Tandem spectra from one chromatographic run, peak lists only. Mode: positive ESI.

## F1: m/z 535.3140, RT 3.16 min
	{116.071, 56}
	{180.102, 377}
	{181.105, 103}
	{182.118, 113}
	{194.119, 122}
	{196.171, 81}
	{215.135, 47}
	{229.158, 74}
	{237.199, 98}
	{265.193, 320}
	{266.195, 62}
	{281.111, 92}
	{293.187, 999}
	{294.187, 231}
	{321.182, 183}
	{418.230, 65}
	{535.314, 143}

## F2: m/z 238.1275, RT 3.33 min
	{91.054, 50}
	{120.088, 61}
	{130.058, 42}
	{136.031, 56}
	{139.055, 82}
	{152.105, 98}
	{163.054, 48}
	{163.096, 82}
	{172.118, 77}
	{176.099, 69}
	{177.054, 56}
	{177.141, 90}
	{178.120, 101}
	{179.161, 64}
	{184.001, 48}
	{190.075, 96}
	{194.090, 50}
	{197.085, 42}
	{197.127, 72}
	{206.094, 53}
	{208.077, 58}
	{209.072, 35}
	{210.159, 45}
	{220.117, 48}
	{221.120, 58}
	{238.128, 999}

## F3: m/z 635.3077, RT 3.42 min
	{116.071, 236}
	{229.158, 87}
	{233.130, 139}
	{261.122, 54}
	{357.181, 999}
	{358.187, 177}
	{359.184, 85}
	{376.191, 88}
	{520.252, 115}

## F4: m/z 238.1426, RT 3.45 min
	{94.067, 105}
	{105.935, 84}
	{109.064, 112}
	{113.085, 101}
	{117.066, 84}
	{119.087, 129}
	{123.073, 91}
	{136.113, 126}
	{137.091, 70}
	{137.119, 94}
	{148.075, 98}
	{150.096, 84}
	{154.840, 38}
	{154.983, 59}
	{178.122, 699}
	{179.104, 136}
	{191.146, 98}
	{192.056, 94}
	{192.099, 98}
	{196.105, 59}
	{197.126, 105}
	{207.025, 80}
	{209.099, 70}
	{220.115, 45}
	{238.146, 999}

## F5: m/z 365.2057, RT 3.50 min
	{84.962, 34}
	{103.052, 68}
	{148.073, 101}
	{150.988, 32}
	{153.047, 29}
	{155.004, 41}
	{167.073, 34}
	{174.070, 29}
	{183.070, 30}
	{188.045, 30}
	{194.067, 39}
	{217.028, 29}
	{221.025, 29}
	{230.164, 30}
	{236.035, 30}
	{242.081, 63}
	{244.197, 30}
	{252.120, 49}
	{264.132, 36}
	{266.133, 139}
	{267.133, 30}
	{278.172, 30}
	{291.178, 50}
	{292.129, 80}
	{296.188, 31}
	{363.172, 197}
	{363.655, 82}
	{365.207, 999}

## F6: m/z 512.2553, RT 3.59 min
	{119.084, 71}
	{124.993, 67}
	{138.033, 77}
	{171.049, 75}
	{175.151, 138}
	{180.019, 67}
	{217.197, 67}
	{218.126, 77}
	{219.012, 86}
	{221.203, 88}
	{231.027, 88}
	{253.192, 69}
	{271.064, 159}
	{280.065, 173}
	{281.064, 102}
	{313.192, 98}
	{336.275, 77}
	{374.161, 77}
	{423.358, 75}
	{481.087, 165}
	{482.747, 73}
	{491.232, 109}
	{491.734, 163}
	{492.234, 90}
	{500.243, 999}
	{500.749, 209}
	{501.251, 130}
	{510.199, 79}

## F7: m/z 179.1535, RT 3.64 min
	{111.091, 123}
	{122.034, 81}
	{122.081, 89}
	{123.094, 89}
	{124.078, 89}
	{126.994, 111}
	{127.043, 98}
	{133.066, 123}
	{135.103, 94}
	{136.050, 170}
	{137.106, 102}
	{138.077, 68}
	{153.138, 217}
	{156.907, 77}
	{163.084, 132}
	{179.154, 999}

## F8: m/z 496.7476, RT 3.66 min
	{86.093, 55}
	{95.063, 46}
	{120.087, 62}
	{124.991, 52}
	{136.083, 50}
	{158.996, 41}
	{170.999, 187}
	{229.192, 41}
	{231.016, 109}
	{244.996, 52}
	{249.032, 105}
	{256.055, 65}
	{280.179, 41}
	{317.052, 50}
	{383.054, 52}
	{391.063, 55}
	{412.214, 55}
	{448.307, 47}
	{451.080, 127}
	{476.234, 253}
	{476.734, 169}
	{477.239, 46}
	{485.242, 999}
	{485.742, 483}
	{486.244, 133}
	{487.242, 69}
	{493.214, 43}
	{496.744, 45}

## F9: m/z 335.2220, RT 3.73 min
	{84.081, 45}
	{105.073, 77}
	{111.114, 54}
	{119.081, 39}
	{121.091, 41}
	{134.992, 48}
	{143.001, 39}
	{146.058, 39}
	{155.019, 41}
	{169.055, 81}
	{185.050, 62}
	{190.078, 37}
	{211.993, 48}
	{221.016, 43}
	{232.129, 64}
	{249.024, 43}
	{252.153, 45}
	{264.107, 37}
	{279.137, 68}
	{283.137, 37}
	{289.064, 41}
	{290.147, 45}
	{303.123, 70}
	{308.187, 60}
	{320.224, 48}
	{331.116, 41}
	{333.206, 197}
	{335.221, 999}

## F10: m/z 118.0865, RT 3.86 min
	{78.981, 95}
	{118.085, 999}

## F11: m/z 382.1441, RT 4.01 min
	{115.057, 81}
	{116.072, 108}
	{121.007, 123}
	{138.025, 81}
	{139.036, 92}
	{141.100, 100}
	{144.984, 85}
	{148.032, 88}
	{155.955, 100}
	{192.983, 104}
	{196.065, 81}
	{211.151, 88}
	{213.038, 999}
	{244.128, 81}
	{247.115, 123}
	{250.029, 115}
	{269.043, 123}
	{286.093, 92}
	{317.060, 81}
	{319.064, 77}
	{321.048, 77}
	{324.147, 104}
	{335.144, 526}
	{339.128, 111}
	{357.127, 88}
	{359.142, 100}
	{380.249, 100}
	{382.147, 592}

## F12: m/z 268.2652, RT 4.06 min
	{79.060, 92}
	{81.070, 82}
	{83.087, 75}
	{97.063, 106}
	{117.998, 82}
	{123.086, 99}
	{125.128, 119}
	{128.977, 65}
	{132.992, 65}
	{141.128, 41}
	{167.064, 37}
	{175.115, 65}
	{179.085, 61}
	{204.009, 99}
	{215.070, 82}
	{232.009, 72}
	{250.262, 68}
	{251.211, 82}
	{254.107, 72}
	{256.148, 68}
	{268.266, 999}

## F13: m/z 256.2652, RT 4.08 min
	{84.080, 78}
	{93.071, 101}
	{103.035, 72}
	{154.077, 140}
	{168.114, 75}
	{169.073, 52}
	{171.113, 98}
	{181.031, 72}
	{191.097, 104}
	{195.076, 72}
	{196.852, 55}
	{198.963, 59}
	{203.047, 72}
	{229.126, 85}
	{256.266, 999}

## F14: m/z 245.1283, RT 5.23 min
	{98.061, 132}
	{120.079, 543}
	{121.084, 146}
	{124.085, 164}
	{132.104, 141}
	{133.967, 150}
	{135.087, 128}
	{151.072, 105}
	{154.073, 338}
	{181.110, 87}
	{191.010, 128}
	{202.923, 105}
	{212.141, 91}
	{217.134, 105}
	{219.098, 155}
	{226.210, 110}
	{243.129, 110}
	{245.130, 999}

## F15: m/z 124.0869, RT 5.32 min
	{84.959, 146}
	{97.077, 94}
	{105.067, 67}
	{109.034, 71}
	{113.963, 64}
	{124.089, 999}

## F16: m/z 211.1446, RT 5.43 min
	{86.097, 122}
	{98.059, 50}
	{98.072, 59}
	{99.067, 44}
	{114.097, 33}
	{125.071, 27}
	{131.929, 36}
	{135.079, 44}
	{138.126, 28}
	{149.954, 27}
	{152.982, 31}
	{154.076, 120}
	{155.083, 32}
	{155.156, 26}
	{166.119, 27}
	{178.113, 37}
	{180.037, 40}
	{182.110, 19}
	{182.949, 33}
	{183.152, 27}
	{184.170, 32}
	{203.023, 26}
	{211.146, 999}

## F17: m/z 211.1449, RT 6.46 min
	{86.097, 103}
	{98.060, 84}
	{138.126, 72}
	{152.127, 38}
	{154.077, 93}
	{155.082, 36}
	{155.158, 107}
	{169.072, 42}
	{170.182, 53}
	{181.069, 48}
	{183.149, 88}
	{196.123, 59}
	{198.942, 44}
	{211.147, 999}

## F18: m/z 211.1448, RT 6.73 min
	{82.064, 46}
	{86.097, 49}
	{114.090, 161}
	{116.924, 27}
	{126.078, 66}
	{137.065, 57}
	{154.073, 95}
	{155.080, 60}
	{155.159, 66}
	{166.120, 104}
	{168.135, 71}
	{169.096, 49}
	{183.140, 95}
	{184.140, 62}
	{211.145, 999}

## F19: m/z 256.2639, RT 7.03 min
	{83.083, 71}
	{86.105, 74}
	{115.972, 74}
	{125.030, 57}
	{141.127, 30}
	{171.076, 41}
	{180.903, 71}
	{185.075, 63}
	{192.879, 93}
	{233.904, 68}
	{234.862, 60}
	{237.121, 46}
	{246.901, 65}
	{253.919, 101}
	{256.266, 999}

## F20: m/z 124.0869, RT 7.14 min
	{116.963, 44}
	{124.087, 999}

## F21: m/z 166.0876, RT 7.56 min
	{82.985, 106}
	{86.054, 79}
	{120.082, 999}
	{121.088, 106}
	{124.086, 221}
	{125.083, 91}
	{139.095, 70}
	{142.962, 48}
	{149.072, 97}
	{150.069, 142}

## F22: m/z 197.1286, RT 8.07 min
	{98.056, 121}
	{99.064, 43}
	{112.029, 84}
	{117.968, 52}
	{125.114, 50}
	{125.136, 47}
	{139.987, 60}
	{141.142, 110}
	{147.965, 30}
	{154.075, 95}
	{154.972, 86}
	{155.081, 104}
	{156.090, 37}
	{165.058, 45}
	{169.136, 37}
	{171.976, 60}
	{178.098, 43}
	{197.130, 999}

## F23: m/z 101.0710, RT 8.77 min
	{100.051, 42}
	{100.075, 268}
	{100.113, 106}
	{101.015, 191}
	{101.071, 999}

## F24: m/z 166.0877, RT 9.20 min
	{103.056, 42}
	{120.080, 999}
	{121.085, 90}
	{122.090, 41}
	{124.084, 101}
	{125.084, 40}
	{131.051, 90}
	{148.083, 49}

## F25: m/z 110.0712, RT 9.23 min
	{78.998, 121}
	{83.991, 101}
	{88.003, 206}
	{91.053, 113}
	{97.007, 324}
	{97.999, 65}
	{100.016, 105}
	{110.069, 999}

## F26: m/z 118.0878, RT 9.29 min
	{104.020, 174}
	{118.088, 999}

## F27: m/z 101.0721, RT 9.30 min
	{79.996, 117}
	{91.000, 42}
	{98.063, 120}
	{99.004, 124}
	{101.071, 999}

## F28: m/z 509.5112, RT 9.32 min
	{226.222, 158}
	{243.248, 186}
	{253.267, 183}
	{254.251, 999}
	{255.251, 102}
	{271.278, 354}
	{272.280, 95}
	{273.291, 42}
	{281.303, 201}
	{282.282, 814}
	{283.287, 184}
	{299.311, 366}
	{300.325, 49}
	{310.316, 167}
	{311.310, 74}
	{327.343, 114}
	{328.344, 41}
	{507.337, 48}
	{509.508, 472}

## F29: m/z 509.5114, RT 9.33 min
	{137.108, 75}
	{151.040, 55}
	{193.206, 50}
	{203.045, 45}
	{225.232, 105}
	{226.218, 294}
	{243.208, 57}
	{243.245, 66}
	{253.266, 209}
	{254.252, 770}
	{255.250, 83}
	{271.282, 475}
	{272.283, 83}
	{281.305, 156}
	{282.283, 999}
	{283.297, 176}
	{299.312, 354}
	{300.334, 131}
	{309.334, 65}
	{310.311, 171}
	{310.358, 45}
	{311.316, 57}
	{311.349, 48}
	{323.150, 48}
	{327.342, 216}
	{328.344, 48}
	{449.321, 47}
	{509.511, 500}

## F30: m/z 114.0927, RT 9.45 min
	{74.942, 97}
	{79.054, 71}
	{80.997, 123}
	{98.066, 41}
	{101.016, 90}
	{102.945, 64}
	{114.094, 999}

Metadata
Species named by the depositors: Homo sapiens
Instrument: maXis
Study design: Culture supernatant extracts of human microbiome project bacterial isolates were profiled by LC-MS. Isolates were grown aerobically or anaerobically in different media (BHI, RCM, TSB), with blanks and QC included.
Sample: extract: SPE, 100% methanol elution; method: C18 reverse phase, positive ESI, maXis Impact HD; setting: anaerobic; medium: tryptic soy broth; strain: Bacteroides vulgatus CL09T03C04; material: culture supernatant
Project: HMP cultures full set
Keywords: bacteria, cultures, gut
